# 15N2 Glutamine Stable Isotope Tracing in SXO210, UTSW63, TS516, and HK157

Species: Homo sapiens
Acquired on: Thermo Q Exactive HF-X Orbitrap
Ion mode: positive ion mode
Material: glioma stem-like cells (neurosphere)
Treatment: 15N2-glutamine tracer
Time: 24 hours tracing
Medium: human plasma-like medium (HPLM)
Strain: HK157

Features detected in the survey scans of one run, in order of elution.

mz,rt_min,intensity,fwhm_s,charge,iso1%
676.798,13.79,3.1e4,26,-,-
228.195,13.79,2.7e4,15,-,-
159.112,13.79,2.3e4,7,-,-
110.071,13.79,2.3e4,44,-,-
123.078,13.79,2.2e4,15,-,-
221.083,13.81,3.6e5,200,-,-
280.982,13.81,1.2e5,110,-,-
220.966,13.81,5.1e4,18,-,-
187.126,13.81,4.6e4,16,-,-
223.080,13.81,4.6e4,63,-,-
252.048,13.81,3.6e4,7,-,-
542.813,13.81,3.0e4,40,-,-
251.053,13.81,2.3e4,6,-,-
314.917,13.83,1.1e5,138,-,-
290.268,13.83,4.2e4,53,-,-
299.923,13.83,3.6e4,35,-,-
439.838,13.83,2.5e4,14,-,-
275.923,13.83,2.3e4,13,-,-
122.083,13.85,8.3e4,23,-,-
512.841,13.85,4.1e4,44,-,-
296.101,13.85,3.5e4,25,-,-
134.117,13.85,3.0e4,43,-,-
195.087,13.85,2.9e4,28,-,-
120.011,13.85,2.8e4,21,-,-
138.057,13.87,1.1e5,11,-,-
122.106,13.87,7.3e4,40,-,-
461.898,13.87,4.7e4,50,-,-
245.070,13.87,4.3e4,46,-,-
105.042,13.87,3.2e4,13,-,-
517.863,13.87,3.1e4,36,-,-
398.849,13.87,3.0e4,6,-,-
436.894,13.87,3.0e4,12,-,-
142.044,13.87,2.7e4,5,-,-
466.138,13.87,2.3e4,11,-,-
132.084,13.87,2.2e4,9,-,-
411.918,13.87,2.1e4,9,-,-
209.012,13.87,2.1e4,16,-,-
317.933,13.89,1.5e5,155,-,-
227.060,13.89,1.4e5,120,-,-
208.117,13.89,1.3e5,253,-,-
122.056,13.89,5.9e4,22,-,-
453.879,13.89,5.9e4,39,-,-
422.863,13.89,3.7e4,28,-,-
826.713,13.89,3.6e4,44,-,-
168.945,13.89,2.4e4,13,-,-
180.044,13.91,4.6e4,15,-,-
104.107,13.91,4.6e4,21,-,-
109.101,13.91,3.6e4,49,-,-
186.039,13.91,3.2e4,7,-,-
455.813,13.91,3.0e4,21,-,-
395.943,13.91,2.9e4,29,-,-
143.106,13.91,2.3e4,16,-,-
216.011,13.93,8.0e4,54,-,-
358.959,13.93,7.7e4,36,-,-
376.837,13.93,6.0e4,22,-,-
470.850,13.93,4.9e4,44,-,-
382.875,13.93,3.2e4,26,-,-
204.097,13.93,3.0e4,28,-,-
460.821,13.93,2.8e4,27,-,-
139.111,13.95,4.5e4,21,-,-
129.065,13.95,4.0e4,12,-,-
97.076,13.95,3.7e4,29,-,-
268.131,13.95,3.6e4,42,-,-
190.071,13.95,3.2e4,29,-,-
545.996,13.95,3.2e4,19,-,-
786.780,13.95,2.7e4,22,-,-
430.087,13.97,1.7e5,113,-,-
120.047,13.97,8.4e4,29,-,-
357.980,13.97,5.6e4,52,-,-
186.081,13.97,3.2e4,109,-,-
322.076,13.97,3.0e4,43,-,-
328.159,13.97,2.8e4,56,-,-
144.982,13.97,2.2e4,23,-,-
465.142,13.99,6.0e4,59,-,-
405.198,13.99,4.7e4,61,-,-
360.863,13.99,4.7e4,35,-,-
262.976,13.99,4.3e4,40,-,-
82.945,13.99,2.8e4,25,-,-
674.760,13.99,2.8e4,34,-,-
122.073,13.99,2.7e4,23,-,-
335.943,14.01,1.9e5,105,-,-
138.057,14.01,1.3e5,15,-,-
454.856,14.01,3.1e4,27,-,-
338.935,14.01,2.3e4,9,-,-
157.097,14.01,2.3e4,43,-,-
122.078,14.03,4.3e4,27,-,-
316.953,14.03,3.7e4,22,-,-
250.037,14.03,3.0e4,9,-,-
473.899,14.03,2.7e4,21,-,-
180.903,14.03,2.3e4,15,-,-
357.925,14.05,6.2e4,49,-,-
570.788,14.05,5.8e4,51,-,-
492.769,14.05,2.1e4,11,-,-
476.795,14.05,2.1e4,14,-,-
452.878,14.07,2.6e5,179,-,-
314.145,14.07,4.0e4,79,-,-
404.175,14.07,3.1e4,20,-,-
395.943,14.07,2.7e4,21,-,-
177.086,14.07,2.3e4,9,-,-
367.910,14.09,8.1e4,96,-,-
496.866,14.09,7.0e4,70,-,-
240.093,14.09,3.1e4,47,-,-
122.087,14.09,3.0e4,20,-,-
206.066,14.09,2.8e4,33,-,-
294.876,14.09,2.4e4,28,-,-
141.065,14.09,2.2e4,20,-,-
221.016,14.11,1.4e5,111,-,-
263.081,14.11,3.1e4,35,-,-
100.075,14.12,7.2e4,60,-,-
368.894,14.12,6.8e4,90,-,-
556.852,14.12,5.4e4,89,-,-
77.071,14.12,4.6e4,15,-,-
494.848,14.12,4.5e4,34,-,-
262.110,14.12,3.0e4,42,-,-
149.044,14.12,3.0e4,13,-,-
120.023,14.12,2.9e4,33,-,-
398.849,14.12,2.6e4,9,-,-
151.096,14.12,2.1e4,26,-,-
298.993,14.14,1.1e5,107,-,-
385.151,14.14,9.5e4,104,-,-
224.835,14.14,6.8e4,29,-,-
454.876,14.14,4.0e4,34,-,-
84.064,14.14,2.2e4,27,-,-
240.994,14.16,3.8e4,115,-,-
352.936,14.16,3.5e4,27,-,-
251.053,14.16,3.3e4,38,-,-
138.057,14.18,8.8e4,6,-,-
190.107,14.18,7.9e4,40,-,-
185.987,14.18,2.9e4,55,-,-
204.098,14.18,2.7e4,23,-,-
115.086,14.18,2.2e4,8,-,-
372.070,14.18,2.2e4,27,-,-
463.145,14.20,3.2e5,281,-,-
112.086,14.20,1.4e5,336,-,-
122.056,14.20,8.0e4,23,-,-
391.875,14.20,5.5e4,103,-,-
536.858,14.20,5.1e4,12,-,-
100.039,14.20,4.5e4,9,-,-
222.984,14.20,4.1e4,41,-,-
268.132,14.20,3.6e4,12,-,-
122.073,14.20,2.8e4,21,-,-
319.930,14.20,2.6e4,9,-,-
672.404,14.20,2.5e4,7,-,-
95.060,14.22,2.9e5,340,-,-
210.079,14.22,1.8e5,78,-,-
189.073,14.22,1.5e5,240,-,-
144.065,14.22,5.5e4,33,-,-
125.107,14.22,3.8e4,39,-,-
228.231,14.22,3.6e4,50,-,-
169.133,14.22,3.6e4,41,-,-
110.060,14.22,3.5e4,66,-,-
266.865,14.22,3.2e4,33,-,-
337.940,14.22,2.9e4,8,-,-
82.026,14.22,2.9e4,27,-,-
161.049,14.24,1.3e5,99,-,-
163.017,14.24,7.7e4,90,-,-
558.787,14.24,4.2e4,21,-,-
134.081,14.24,2.8e4,12,-,-
178.986,14.24,2.8e4,42,-,-
150.112,14.26,3.7e5,309,-,-
240.010,14.26,3.0e5,109,-,-
464.141,14.26,2.2e5,137,-,-
223.063,14.26,1.8e5,146,-,-
438.839,14.26,8.6e4,36,-,-
74.097,14.26,6.5e4,11,-,-
469.852,14.26,4.9e4,39,-,-
419.313,14.26,3.9e4,9,-,-
186.039,14.26,3.8e4,29,-,-
412.887,14.26,3.5e4,50,-,-
207.158,14.26,3.2e4,55,-,-
260.906,14.26,3.1e4,41,-,-
194.997,14.26,2.7e4,25,-,-
436.894,14.26,2.5e4,14,-,-
85.050,14.26,2.4e4,16,-,-
149.023,14.28,3.1e5,22,-,-
198.000,14.28,2.3e5,87,-,-
351.936,14.28,1.9e5,147,-,-
179.060,14.28,1.7e5,81,-,-
402.178,14.28,1.4e5,158,-,-
257.967,14.28,1.4e5,88,-,-
257.037,14.28,1.1e5,95,-,-
409.920,14.28,9.8e4,101,-,-
111.091,14.28,5.9e4,25,-,-
72.081,14.28,3.3e4,18,-,-
786.781,14.28,2.7e4,21,-,-
129.102,14.28,2.7e4,13,-,-
476.795,14.28,2.5e4,21,-,-
203.052,14.30,1.5e5,57,-,-
311.943,14.30,1.4e5,84,-,-
353.954,14.30,1.1e5,126,-,-
392.873,14.30,5.4e4,9,-,-
153.063,14.30,5.2e4,20,-,-
294.917,14.30,3.1e4,5,-,-
300.961,14.30,2.7e4,20,-,-
486.824,14.30,2.6e4,12,-,-
142.086,14.30,2.2e4,20,-,-
258.021,14.32,1.1e5,76,-,-
369.120,14.32,1.1e5,88,1,31
388.991,14.32,4.0e4,72,-,-
434.866,14.32,3.3e4,9,-,-
240.094,14.32,2.9e4,15,-,-
480.850,14.32,2.9e4,41,-,-
422.862,14.32,2.9e4,18,-,-
115.094,14.32,2.8e4,20,-,-
281.050,14.32,2.7e4,13,-,-
513.892,14.32,2.6e4,6,-,-
108.044,14.32,2.5e4,29,-,-
89.055,14.32,2.4e4,255,-,-
222.087,14.32,2.4e4,9,-,-
373.945,14.32,2.3e4,8,-,-
85.051,14.32,2.2e4,13,-,-
293.987,14.34,1.0e5,91,-,-
195.122,14.34,3.8e4,15,-,-
224.062,14.34,3.5e4,34,-,-
176.875,14.34,3.3e4,13,-,-
353.933,14.34,2.9e4,11,-,-
221.070,14.34,2.9e4,18,-,-
122.088,14.34,2.9e4,27,-,-
160.096,14.34,2.6e4,23,-,-
107.085,14.34,2.3e4,22,-,-
263.027,14.34,2.2e4,28,-,-
298.943,14.36,3.4e5,141,-,-
312.899,14.36,6.3e4,14,-,-
146.081,14.36,5.5e4,27,-,-
394.946,14.36,4.5e4,20,-,-
281.037,14.36,4.2e4,71,-,-
542.813,14.36,4.1e4,14,-,-
206.066,14.36,3.2e4,8,-,-
296.101,14.36,3.2e4,16,-,-
390.981,14.36,3.1e4,21,-,-
386.151,14.36,3.0e4,21,-,-
300.940,14.36,2.9e4,32,-,-
274.943,14.36,2.7e4,29,-,-
167.110,14.36,2.3e4,15,-,-
208.934,14.36,2.2e4,16,-,-
454.867,14.36,2.2e4,15,-,-
492.769,14.36,2.2e4,12,-,-
122.106,14.38,6.8e4,12,-,-
224.837,14.38,5.9e4,21,-,-
200.058,14.38,4.8e4,36,-,-
180.086,14.38,4.2e4,32,-,-
237.992,14.38,4.0e4,18,-,-
139.050,14.38,3.3e4,23,-,-
166.086,14.38,3.2e4,17,-,-
214.983,14.38,2.8e4,47,-,-
465.145,14.40,5.0e4,13,-,-
338.907,14.40,3.7e4,77,-,-
94.045,14.40,3.3e4,7,-,-
222.055,14.40,3.2e4,31,-,-
438.883,14.40,3.1e4,26,-,-
290.268,14.40,2.8e4,13,-,-
373.954,14.40,2.7e4,11,-,-
223.000,14.40,2.6e4,49,-,-
365.206,14.40,2.5e4,11,-,-
528.809,14.40,2.4e4,11,-,-
150.112,14.42,3.1e5,9,-,-
239.094,14.42,2.0e5,97,-,-
86.060,14.42,1.5e5,151,-,-
74.060,14.42,8.9e4,67,-,-
554.814,14.42,6.7e4,35,-,-
83.061,14.42,4.6e4,9,-,-
293.003,14.44,8.9e4,21,-,-
248.034,14.44,8.4e4,53,-,-
250.891,14.44,3.8e4,48,-,-
473.900,14.44,2.1e4,13,-,-
331.943,14.46,4.5e4,33,-,-
299.942,14.46,4.2e4,23,-,-
186.039,14.46,3.8e4,12,-,-
112.075,14.46,2.8e4,46,-,-
143.106,14.46,2.5e4,20,-,-
219.026,14.48,4.1e4,69,-,-
149.044,14.48,3.0e4,16,-,-
297.099,14.48,2.6e4,19,-,-
315.969,14.50,9.0e4,100,-,-
307.017,14.50,5.3e4,34,-,-
233.967,14.50,5.0e4,7,-,-
101.071,14.50,4.5e4,5,-,-
299.061,14.50,3.5e4,22,-,-
378.873,14.50,3.4e4,13,-,-
810.740,14.50,3.4e4,5,-,-
163.037,14.50,2.9e4,34,-,-
120.023,14.50,2.5e4,8,-,-
241.091,14.50,2.1e4,13,-,-
98.071,14.54,1.6e5,5,-,-
81.070,14.70,1.5e5,9,-,-
149.044,14.76,1.5e5,7,-,-
73.047,14.80,4.0e4,8,-,-
224.834,14.88,2.8e4,21,-,-
132.076,14.92,1.2e5,5,-,-
147.076,14.94,4.2e4,6,-,-
760.582,14.94,2.7e4,8,-,-
338.340,14.94,2.6e4,7,-,-
114.073,15.06,3.0e5,12,-,-
84.080,15.06,1.4e5,10,-,-
73.047,15.06,7.6e4,8,-,-
221.077,15.06,4.5e4,22,-,-
81.044,15.08,2.3e5,10,-,-
239.102,15.08,2.2e4,14,-,-
123.079,15.10,3.3e4,15,-,-
124.086,15.12,1.5e5,15,-,-
73.065,15.17,7.2e4,15,-,-
405.179,15.17,2.9e4,10,-,-
295.112,15.17,2.6e4,15,-,-
189.091,15.17,2.4e4,10,-,-
88.075,15.19,9.9e4,12,-,-
228.021,15.21,2.5e4,12,-,-
224.066,15.23,2.9e4,6,-,-
242.090,15.25,2.8e4,14,-,-
221.089,15.27,8.5e4,12,-,-
334.910,15.27,2.7e4,6,-,-
280.120,15.27,2.5e4,9,-,-
221.104,15.27,2.3e4,20,-,-
222.984,15.27,2.2e4,8,-,-
221.146,15.31,4.9e4,15,-,-
229.018,15.31,2.2e4,8,-,-
371.235,15.31,2.1e4,17,-,-
266.998,15.33,5.0e4,23,-,-
132.076,15.33,4.8e4,5,-,-
147.076,15.33,4.3e4,17,-,-
390.123,15.33,3.3e4,9,-,-
268.977,15.35,2.6e4,9,-,-
312.132,15.39,1.8e5,28,-,-
221.077,15.39,9.1e4,24,-,-
358.065,15.39,7.1e4,16,-,-
150.112,15.39,4.2e4,8,-,-
114.055,15.39,2.9e4,14,-,-
156.138,15.39,2.2e4,14,-,-
136.061,15.41,1.3e5,9,-,-
98.060,15.41,2.7e4,13,-,-
191.037,15.41,2.6e4,12,-,-
299.096,15.43,3.2e4,9,-,-
77.567,15.43,2.1e4,13,-,-
95.085,15.45,2.9e5,13,-,-
297.081,15.45,2.2e5,14,-,-
227.039,15.45,1.7e5,15,-,-
221.090,15.45,1.3e5,11,-,-
221.077,15.45,1.2e5,5,-,-
298.098,15.45,1.0e5,13,-,-
93.070,15.45,9.5e4,16,-,-
133.085,15.45,8.8e4,11,-,-
145.122,15.45,8.1e4,15,-,-
145.018,15.45,7.3e4,6,-,-
97.064,15.45,5.2e4,8,-,-
121.064,15.45,4.9e4,13,-,-
107.085,15.45,4.5e4,13,-,-
256.121,15.45,4.1e4,12,-,-
88.021,15.45,4.1e4,9,-,-
206.102,15.45,3.9e4,30,-,-
73.774,15.45,3.5e4,15,-,-
225.077,15.45,3.3e4,14,-,-
341.017,15.46,2.6e5,14,-,-
114.091,15.46,2.6e5,11,-,-
205.028,15.46,2.2e5,16,-,-
241.091,15.46,2.1e5,51,-,-
143.106,15.46,1.9e5,13,-,-
224.062,15.46,1.8e5,10,-,-
208.031,15.46,1.8e5,16,-,-
448.115,15.46,1.4e5,13,-,-
121.101,15.46,1.4e5,13,-,-
224.833,15.46,1.2e5,13,-,-
329.159,15.46,1.0e5,13,-,-
98.071,15.46,8.9e4,6,-,-
85.028,15.46,8.9e4,10,-,-
76.039,15.46,8.9e4,10,-,-
83.049,15.46,8.6e4,11,-,-
127.111,15.46,6.2e4,12,-,-
189.091,15.46,4.6e4,12,-,-
102.997,15.46,4.6e4,21,-,-
115.072,15.46,4.0e4,9,-,-
338.341,15.46,2.8e4,7,-,-
92.774,15.46,2.7e4,8,-,-
188.091,15.48,3.6e5,11,-,-
240.094,15.48,3.0e5,50,1,11
237.115,15.48,2.3e5,15,-,-
147.065,15.48,2.3e5,14,-,-
198.096,15.48,2.1e5,20,-,-
282.049,15.48,1.8e5,15,-,-
164.091,15.48,1.8e5,10,-,-
73.065,15.48,1.8e5,13,-,-
73.047,15.48,1.5e5,9,-,-
90.073,15.48,1.4e5,14,-,-
388.126,15.48,1.3e5,27,1,34
132.083,15.48,1.1e5,14,-,-
101.059,15.48,9.9e4,12,-,-
83.060,15.48,9.2e4,11,-,-
170.128,15.48,8.2e4,10,-,-
75.055,15.48,7.7e4,9,-,-
375.093,15.48,7.7e4,23,-,-
224.066,15.48,7.5e4,9,-,-
180.086,15.48,7.5e4,10,-,-
166.107,15.48,7.0e4,8,-,-
466.139,15.48,6.5e4,10,-,-
73.065,15.48,6.5e4,13,-,-
315.109,15.48,5.9e4,13,-,-
124.024,15.48,4.4e4,11,-,-
389.146,15.48,3.9e4,8,-,-
72.080,15.48,3.7e4,12,-,-
348.069,15.48,3.7e4,9,-,-
167.106,15.48,3.6e4,13,-,-
419.314,15.48,3.3e4,13,-,-
